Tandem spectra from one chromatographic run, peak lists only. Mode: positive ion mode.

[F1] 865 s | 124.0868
mz,intensity
105.9550,1
124.0871,100

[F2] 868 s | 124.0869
mz,intensity
100.9491,1
124.0868,100

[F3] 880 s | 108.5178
mz,intensity
80.9354,9
85.1086,4
89.0134,7
97.0086,20
97.1043,5
98.0131,100
98.9469,8
106.0170,9

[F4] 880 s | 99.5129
mz,intensity
74.9444,3
78.9992,4
87.0058,3
88.0047,40
95.9978,4
96.9583,3
97.0107,100
97.1230,4
97.8547,3
98.0091,13

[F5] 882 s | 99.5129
mz,intensity
88.0049,36
89.0035,18
96.0098,27
97.0103,100
98.0075,15

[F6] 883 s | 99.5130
mz,intensity
80.0001,15
83.0845,6
87.0048,100
88.0043,35
89.0024,7
91.0078,8
94.9468,7
96.0107,73
97.0094,98
98.0051,7

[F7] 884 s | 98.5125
mz,intensity
86.0073,16
87.0046,90
88.0044,6
88.0188,4
89.9410,8
90.9487,11
95.0114,9
96.0094,100
97.0113,28

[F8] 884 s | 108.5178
mz,intensity
78.0009,14
86.0069,17
87.0052,100
95.0107,10
96.0098,54
97.9525,3
98.0157,4
104.0218,4
105.0145,9
106.0345,4

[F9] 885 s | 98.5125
mz,intensity
76.0220,3
78.0011,6
86.9809,3
87.0055,100
88.0252,9
95.0094,2
96.0102,57
97.0096,24

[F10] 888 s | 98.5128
mz,intensity
78.0002,10
87.0045,100
88.0258,16
88.9526,5
90.9537,5
95.0125,10
95.9078,7
96.0094,87
96.0415,5
97.0106,20

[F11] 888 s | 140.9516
mz,intensity
74.9513,5
86.9333,5
90.9481,15
98.9748,17
100.9446,4
107.9477,4
113.9413,5
130.9653,4
131.9716,7
140.9507,100

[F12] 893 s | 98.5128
mz,intensity
86.0081,18
87.0052,100
90.9479,2
95.0121,5
96.0106,71

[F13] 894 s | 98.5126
mz,intensity
77.9997,17
82.9991,4
86.0059,11
86.9651,4
87.0045,100
88.0236,4
88.9626,4
96.0095,87
96.0733,5
97.0105,4

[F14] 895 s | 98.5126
mz,intensity
78.0026,10
79.0175,3
86.0078,14
87.0050,99
88.0059,2
90.9481,8
96.0097,100
97.0005,3

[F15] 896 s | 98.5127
mz,intensity
77.9991,14
87.0050,66
87.9852,3
89.0553,5
90.9506,7
95.0100,6
96.0094,100
96.1255,4
97.0059,5

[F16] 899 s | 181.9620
mz,intensity
88.9310,15
99.9488,17
113.9631,50
116.9419,15
130.9690,16
131.9707,28
140.9533,15
141.9601,54
159.9689,100
177.9780,14

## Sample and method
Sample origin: Citrus sinensis
Instrument: maXis 4G
Material: leaf
Extract: ethanol (100%)
Data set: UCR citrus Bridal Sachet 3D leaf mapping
